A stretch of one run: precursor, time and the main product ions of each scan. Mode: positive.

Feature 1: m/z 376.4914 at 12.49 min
357.160 | 17.9
348.147 | 7.7
339.097 | 25.2
331.147 | 10.3
329.990 | 8.5
320.241 | 8.9
312.147 | 9.4
306.193 | 15.5
291.217 | 21.0
275.157 | 7.8
271.116 | 15.2
251.103 | 40.1
250.084 | 70.9
249.083 | 100.0
235.284 | 16.7
234.167 | 6.9
225.959 | 15.7
225.117 | 45.8
221.085 | 9.9
209.129 | 11.6
196.022 | 6.8
195.038 | 25.0
193.098 | 19.4
169.053 | 6.9
168.053 | 14.5
161.147 | 7.9
157.022 | 9.0
155.180 | 7.9

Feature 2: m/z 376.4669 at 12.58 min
373.703 | 22.2
372.317 | 26.5
359.116 | 16.4
358.177 | 19.8
349.204 | 18.1
334.207 | 31.2
331.121 | 19.4
330.928 | 22.0
330.040 | 55.4
299.088 | 18.8
293.165 | 25.8
278.172 | 34.5
273.055 | 21.8
263.207 | 18.8
251.174 | 30.1
250.182 | 88.9
249.155 | 100.0
245.897 | 15.2
237.147 | 19.8
235.078 | 22.8
211.056 | 20.6
209.020 | 17.9
195.053 | 74.1
183.027 | 16.8
175.022 | 16.7
157.181 | 21.9
157.006 | 18.2
150.084 | 21.2

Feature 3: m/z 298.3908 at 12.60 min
296.178 | 19.6
281.116 | 10.5
279.199 | 100.0
271.246 | 9.4
270.168 | 41.0
256.178 | 26.5
255.055 | 12.7
254.196 | 52.9
247.130 | 10.1
242.147 | 13.6
241.239 | 14.1
239.188 | 10.9
238.178 | 15.6
237.240 | 12.0
236.209 | 19.6
228.209 | 12.2
227.162 | 11.4
218.209 | 29.6
207.084 | 18.8
187.096 | 29.5
183.026 | 22.9
181.115 | 9.0
174.084 | 15.9
173.132 | 21.6
172.897 | 14.1
169.178 | 11.2
159.097 | 22.7
128.022 | 24.4

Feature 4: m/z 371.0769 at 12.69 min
354.238 | 19.6
353.254 | 100.0
336.241 | 4.6
335.174 | 6.4
327.301 | 4.8
326.303 | 13.4
325.295 | 82.2
283.237 | 3.5
275.188 | 3.2
269.217 | 7.7
259.131 | 5.3
255.186 | 3.3
245.155 | 4.1
241.201 | 4.8
231.148 | 4.4
215.084 | 3.8
213.110 | 7.5
203.111 | 3.3
199.158 | 4.4
193.176 | 8.0
191.121 | 4.1
187.180 | 4.0
179.135 | 4.9
173.088 | 4.5
161.109 | 4.5
159.143 | 8.4
149.126 | 3.8
147.102 | 3.5

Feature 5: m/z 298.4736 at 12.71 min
280.241 | 21.6
279.115 | 100.0
271.022 | 32.5
270.139 | 51.1
261.291 | 16.7
259.209 | 20.6
256.116 | 32.7
255.145 | 30.8
251.178 | 17.2
245.116 | 20.0
243.071 | 32.2
241.091 | 42.3
240.180 | 49.5
239.140 | 33.0
238.084 | 33.4
237.164 | 28.5
228.178 | 21.0
223.112 | 28.4
214.991 | 20.4
211.210 | 31.3
198.986 | 52.8
198.117 | 19.2
177.116 | 34.1
172.928 | 21.9
159.053 | 21.3
143.990 | 21.7
142.991 | 32.6
121.116 | 20.1

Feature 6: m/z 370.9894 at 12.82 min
353.241 | 41.2
352.181 | 17.6
351.239 | 100.0
336.202 | 13.6
335.331 | 10.5
334.230 | 10.5
333.167 | 8.1
326.303 | 7.2
325.223 | 31.8
324.305 | 34.8
323.218 | 34.5
313.153 | 12.1
311.040 | 8.6
309.287 | 16.0
283.152 | 7.7
281.176 | 10.0
279.050 | 15.7
269.164 | 6.0
259.206 | 8.1
243.091 | 14.7
241.179 | 8.5
231.121 | 7.7
229.151 | 26.7
228.134 | 14.5
213.161 | 9.2
203.080 | 7.1
191.094 | 7.5
173.034 | 8.9

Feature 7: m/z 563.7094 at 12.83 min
554.388 | 21.8
547.588 | 22.6
547.374 | 19.4
547.022 | 17.1
546.397 | 94.2
545.520 | 24.0
545.180 | 19.8
544.350 | 68.4
534.178 | 20.4
529.422 | 15.5
528.413 | 66.5
527.159 | 30.0
524.334 | 14.8
522.957 | 17.8
451.258 | 17.3
447.226 | 16.9
425.361 | 20.3
419.214 | 24.0
338.196 | 15.2
337.164 | 32.7
331.130 | 15.0
322.053 | 19.0
309.206 | 32.6
308.203 | 100.0
285.897 | 15.3
281.042 | 17.2
266.194 | 41.6
195.003 | 26.7

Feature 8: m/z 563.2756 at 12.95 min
561.277 | 100.0
547.382 | 40.3
546.434 | 93.3
544.351 | 40.4
543.388 | 43.6
540.763 | 18.3
522.608 | 20.4
518.359 | 37.3
516.352 | 22.5
508.303 | 19.6
507.772 | 23.7
489.120 | 26.1
459.273 | 20.1
415.324 | 21.3
406.459 | 29.2
399.273 | 22.4
398.928 | 21.3
382.118 | 23.2
332.223 | 26.4
331.181 | 59.1
315.288 | 58.2
306.053 | 27.6
273.155 | 27.3
226.022 | 22.2
213.147 | 18.7
208.991 | 18.0
194.903 | 22.1
180.972 | 25.9

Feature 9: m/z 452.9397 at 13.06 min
450.320 | 6.5
450.080 | 9.2
435.284 | 14.3
434.789 | 6.2
434.338 | 9.9
434.076 | 12.9
433.788 | 18.2
433.466 | 20.9
433.154 | 24.2
432.851 | 25.5
432.375 | 24.4
431.991 | 26.6
431.139 | 12.8
430.791 | 5.6
413.202 | 100.0
412.218 | 5.6
411.212 | 75.4
410.238 | 17.3
339.191 | 7.0
337.164 | 8.2
325.145 | 70.7
323.187 | 8.0
311.144 | 10.5
310.312 | 9.1
309.144 | 85.0
295.176 | 29.1
281.136 | 7.2
225.087 | 5.8

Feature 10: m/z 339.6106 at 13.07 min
322.251 | 18.6
321.300 | 100.0
304.275 | 9.1
303.288 | 33.1
283.242 | 4.2
269.216 | 8.3
265.204 | 3.1
255.226 | 10.5
241.097 | 8.6
237.179 | 6.1
233.198 | 2.8
227.234 | 5.0
223.230 | 2.9
213.192 | 8.1
209.238 | 3.9
205.158 | 5.4
199.165 | 6.8
195.137 | 4.0
191.231 | 3.1
185.112 | 3.5
181.157 | 4.4
177.174 | 3.5
171.181 | 3.0
163.151 | 3.9
157.133 | 4.5
153.115 | 2.9
149.111 | 3.6
135.144 | 2.9

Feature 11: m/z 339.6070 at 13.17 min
321.310 | 100.0
320.094 | 8.1
303.295 | 44.7
297.174 | 7.4
283.177 | 17.8
269.160 | 18.1
257.198 | 10.1
255.223 | 18.5
243.220 | 12.2
231.177 | 9.7
229.166 | 23.8
227.152 | 15.3
219.130 | 7.1
215.172 | 8.3
213.133 | 9.2
203.058 | 8.6
191.159 | 8.9
189.120 | 9.6
186.208 | 6.9
185.070 | 8.4
177.230 | 13.9
176.892 | 5.9
173.127 | 7.5
167.164 | 7.3
155.128 | 7.2
147.176 | 9.7
129.106 | 8.8
107.064 | 6.4

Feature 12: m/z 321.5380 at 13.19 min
305.210 | 17.7
303.832 | 16.6
303.285 | 100.0
287.210 | 13.6
285.773 | 10.1
274.241 | 10.5
247.147 | 26.1
209.022 | 20.3
195.056 | 10.9
177.060 | 30.0
163.116 | 15.3
135.063 | 25.7
133.928 | 9.4

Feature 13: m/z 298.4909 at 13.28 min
282.353 | 18.5
281.192 | 16.1
280.223 | 20.7
279.197 | 35.5
278.150 | 17.0
271.172 | 24.4
269.147 | 59.5
268.191 | 23.0
256.928 | 27.1
256.209 | 23.0
252.084 | 29.4
243.168 | 58.9
242.303 | 25.4
241.053 | 17.4
229.116 | 29.4
223.143 | 15.3
215.228 | 88.8
213.139 | 29.5
201.021 | 20.8
199.179 | 100.0
189.053 | 17.4
187.129 | 37.5
185.143 | 18.1
183.063 | 40.8
173.196 | 53.0
159.116 | 24.2
145.180 | 25.8
125.078 | 26.8

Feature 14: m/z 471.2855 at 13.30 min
469.370 | 19.5
455.477 | 14.9
454.405 | 28.6
453.273 | 61.9
452.396 | 53.8
451.285 | 33.9
445.147 | 16.3
434.337 | 14.7
426.211 | 14.6
425.229 | 18.7
423.312 | 22.2
413.144 | 13.4
411.376 | 15.5
396.240 | 17.8
373.148 | 24.1
359.182 | 16.5
357.234 | 24.1
351.229 | 14.9
337.239 | 13.9
329.231 | 20.1
314.256 | 21.2
311.027 | 13.6
215.125 | 14.8
213.080 | 100.0
210.991 | 16.3
199.116 | 13.7
188.092 | 21.9
157.070 | 20.2

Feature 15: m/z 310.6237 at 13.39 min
294.244 | 16.0
293.275 | 79.4
276.208 | 20.5
275.242 | 100.0
240.193 | 4.7
233.208 | 3.8
226.190 | 3.4
219.226 | 5.5
212.195 | 3.0
205.166 | 6.5
198.105 | 4.0
193.107 | 3.6
191.164 | 9.8
184.152 | 3.5
179.198 | 2.8
177.154 | 7.6
170.139 | 4.4
165.135 | 3.8
163.140 | 5.6
151.105 | 3.9
149.110 | 13.5
137.144 | 4.3
135.148 | 13.9
125.128 | 6.3
123.163 | 5.8
121.132 | 7.0
114.139 | 3.4
111.123 | 6.2

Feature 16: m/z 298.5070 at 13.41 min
281.137 | 32.4
280.084 | 30.7
279.236 | 50.1
256.229 | 25.2
255.094 | 100.0
243.170 | 86.7
241.164 | 34.4
239.279 | 33.0
227.153 | 33.2
225.178 | 61.6
216.053 | 19.8
210.053 | 21.0
203.227 | 28.2
201.093 | 31.0
199.246 | 20.9
198.991 | 18.6
187.159 | 25.0
186.234 | 27.7
181.116 | 21.2
175.145 | 26.7
172.088 | 18.5
169.035 | 37.5
161.053 | 30.7
155.059 | 20.7
148.035 | 57.1
131.031 | 61.9
105.116 | 23.1
101.116 | 22.8

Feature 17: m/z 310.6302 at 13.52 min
294.288 | 6.2
293.235 | 59.1
291.216 | 4.4
288.053 | 4.1
276.258 | 3.9
275.251 | 100.0
268.274 | 4.3
254.262 | 6.0
240.195 | 7.6
239.268 | 4.8
226.207 | 4.4
219.127 | 5.6
205.183 | 4.2
203.167 | 5.4
195.235 | 3.4
191.199 | 4.9
185.108 | 5.3
181.134 | 4.2
177.137 | 11.9
165.192 | 4.0
163.047 | 7.6
156.082 | 4.0
149.098 | 9.1
135.176 | 20.9
131.107 | 4.0
123.088 | 10.5
121.086 | 8.1
111.067 | 6.9

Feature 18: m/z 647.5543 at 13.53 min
645.362 | 4.0
631.305 | 5.5
630.349 | 7.8
629.277 | 19.9
613.361 | 2.8
601.282 | 3.4
592.296 | 8.8
591.343 | 9.9
568.306 | 2.9
567.384 | 7.2
559.228 | 2.4
543.312 | 3.2
529.396 | 6.7
528.335 | 35.4
527.336 | 100.0
503.209 | 2.4
489.407 | 2.7
483.302 | 2.4
442.333 | 8.4
441.288 | 27.7
385.203 | 13.9
349.162 | 2.7
348.230 | 4.3
347.049 | 3.2
329.152 | 4.9
313.135 | 2.5
291.065 | 5.8
235.044 | 5.7

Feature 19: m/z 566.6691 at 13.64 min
548.461 | 1.8
547.359 | 2.1
509.300 | 3.1
508.215 | 5.1
507.218 | 14.8
490.207 | 2.8
489.165 | 2.5
437.236 | 1.5
434.291 | 1.7
433.218 | 4.8
417.141 | 4.6
416.199 | 1.9
415.197 | 8.5
389.181 | 3.9
388.733 | 19.8
388.208 | 42.1
387.724 | 55.0
387.236 | 100.0
386.863 | 2.0
386.269 | 5.3
385.795 | 7.5
359.237 | 4.4
342.321 | 22.0
341.314 | 83.3
267.272 | 4.1
255.035 | 2.8
254.136 | 1.9
253.116 | 2.8

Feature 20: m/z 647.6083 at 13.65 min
631.293 | 7.9
630.365 | 12.5
629.220 | 13.2
613.471 | 9.8
611.361 | 11.3
605.269 | 8.1
592.419 | 10.2
592.188 | 22.1
591.335 | 52.6
567.367 | 11.8
532.328 | 13.2
528.396 | 29.4
527.339 | 100.0
468.185 | 9.2
442.248 | 20.9
441.280 | 89.1
392.233 | 19.7
386.297 | 9.3
385.201 | 45.2
374.389 | 8.9
347.199 | 20.2
331.099 | 9.3
329.149 | 20.6
291.074 | 27.4
273.048 | 12.9
236.030 | 11.8
235.143 | 7.8
234.965 | 16.7

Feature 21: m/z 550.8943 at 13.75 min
533.508 | 4.0
532.488 | 6.4
322.397 | 1.1
301.307 | 2.0
301.120 | 1.3
300.225 | 18.3
295.259 | 22.3
294.272 | 100.0
283.307 | 1.2
282.205 | 7.8
270.255 | 2.1
266.178 | 2.3

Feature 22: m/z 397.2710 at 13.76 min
386.118 | 11.6
379.271 | 9.0
378.322 | 33.0
377.331 | 73.2
373.120 | 5.8
354.130 | 10.5
341.248 | 13.8
337.303 | 8.4
335.013 | 9.3
325.198 | 16.5
312.224 | 27.4
311.214 | 100.0
307.180 | 5.7
293.139 | 37.0
283.252 | 6.5
271.134 | 7.5
270.265 | 20.2
269.203 | 13.0
256.154 | 5.7
255.167 | 12.2
253.128 | 12.4
251.183 | 16.9
245.280 | 7.9
243.178 | 7.2
238.128 | 5.9
237.117 | 7.9
211.154 | 8.9
187.162 | 11.2

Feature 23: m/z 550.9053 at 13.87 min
535.520 | 1.3
534.522 | 2.5
533.453 | 5.6
532.467 | 11.9
531.555 | 2.1
515.296 | 2.3
514.590 | 1.3
513.319 | 5.1
507.454 | 4.7
505.369 | 1.7
450.209 | 1.5
433.258 | 1.8
420.281 | 1.6
343.252 | 1.5
301.290 | 4.5
300.234 | 17.0
298.225 | 2.1
297.294 | 1.4
296.227 | 10.2
295.278 | 17.9
294.255 | 100.0
283.240 | 2.4
282.342 | 9.6
266.147 | 1.9
264.270 | 1.6
230.147 | 1.3
213.043 | 1.8
208.060 | 1.7

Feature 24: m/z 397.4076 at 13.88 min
379.203 | 9.4
378.260 | 29.7
377.317 | 66.7
375.765 | 7.0
352.969 | 5.1
337.216 | 6.1
335.217 | 9.0
325.185 | 14.7
312.219 | 26.2
311.175 | 100.0
307.249 | 10.6
297.203 | 8.4
294.156 | 5.7
293.214 | 35.3
283.169 | 16.0
272.189 | 4.9
271.101 | 7.2
270.160 | 9.0
269.170 | 44.3
255.126 | 5.1
251.132 | 21.6
241.100 | 9.7
237.182 | 5.4
228.165 | 7.3
213.156 | 7.3
211.173 | 7.6
199.192 | 6.0
157.032 | 6.1

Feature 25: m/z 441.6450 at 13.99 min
425.226 | 17.5
424.226 | 56.9
423.318 | 100.0
422.339 | 40.0
413.361 | 19.5
406.136 | 14.0
405.139 | 14.2
399.207 | 29.3
397.213 | 13.4
395.139 | 14.0
378.079 | 13.6
369.239 | 12.5
342.275 | 13.3
341.262 | 12.9
338.993 | 12.6
329.141 | 15.7
323.184 | 13.0
315.140 | 37.3
309.300 | 14.7
300.210 | 16.5
287.261 | 22.8
261.149 | 17.4
259.040 | 17.9
247.150 | 17.6
233.144 | 26.1
217.046 | 20.0
191.187 | 12.4
177.132 | 14.0

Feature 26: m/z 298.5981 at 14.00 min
283.240 | 39.9
282.210 | 52.1
280.210 | 70.1
279.229 | 71.4
278.054 | 24.5
268.159 | 89.9
256.928 | 19.4
253.059 | 95.8
247.116 | 35.7
241.928 | 17.7
240.241 | 37.2
236.115 | 10.5
226.241 | 100.0
217.966 | 23.7
215.172 | 19.6
213.147 | 50.8
203.173 | 35.9
201.053 | 61.1
183.116 | 17.6
159.116 | 46.6
139.178 | 23.0
131.084 | 46.5
119.115 | 60.3

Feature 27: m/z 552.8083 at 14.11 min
535.549 | 3.0
534.513 | 6.4
516.457 | 1.1
478.374 | 2.2
301.241 | 3.6
300.263 | 16.6
298.276 | 1.4
297.261 | 22.3
296.268 | 100.0
282.255 | 7.0
265.305 | 1.7

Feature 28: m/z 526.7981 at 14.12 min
511.274 | 1.9
510.390 | 1.9
509.496 | 4.2
509.215 | 2.9
508.520 | 6.8
503.459 | 1.5
490.389 | 1.7
467.288 | 1.3
438.428 | 1.0
418.865 | 1.9
413.346 | 1.5
342.116 | 1.3
333.053 | 1.1
325.241 | 1.4
302.086 | 1.1
301.262 | 2.8
300.274 | 20.4
283.222 | 4.1
282.252 | 8.0
272.243 | 1.1
271.297 | 22.6
270.259 | 100.0
265.164 | 1.3

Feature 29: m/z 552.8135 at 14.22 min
536.434 | 2.7
535.603 | 2.0
535.303 | 3.9
534.492 | 5.4
533.295 | 1.4
516.431 | 1.9
478.292 | 1.2
477.354 | 6.7
465.168 | 1.5
394.220 | 1.3
311.306 | 1.6
301.233 | 3.2
300.245 | 13.2
298.279 | 3.0
297.310 | 19.2
296.277 | 100.0
283.270 | 1.5
282.279 | 5.9
265.102 | 1.1

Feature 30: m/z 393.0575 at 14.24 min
377.322 | 2.1
375.116 | 2.3
340.241 | 2.0
282.058 | 3.7
281.138 | 21.8
280.151 | 1.5
279.959 | 7.7
279.030 | 74.8
278.321 | 3.0
261.866 | 1.3
260.890 | 10.2
260.184 | 11.1
167.931 | 3.6
166.983 | 26.1
150.067 | 4.2
149.877 | 4.8
148.984 | 100.0
147.053 | 1.0
121.016 | 1.9
113.117 | 7.7

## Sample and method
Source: Fungi
Instrument: amaZon X
Preparation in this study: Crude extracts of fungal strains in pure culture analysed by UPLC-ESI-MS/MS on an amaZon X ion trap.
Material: crude extract of pure fungal culture
Setting: root endosphere isolate
Method: UPLC-ESI-MS/MS, amaZon X
Study: Metabolomics-based chemotaxonomy of root endophytic fungi - UPLC-ESI-MS/MS dataset
Keywords: Endophytes, Fungi
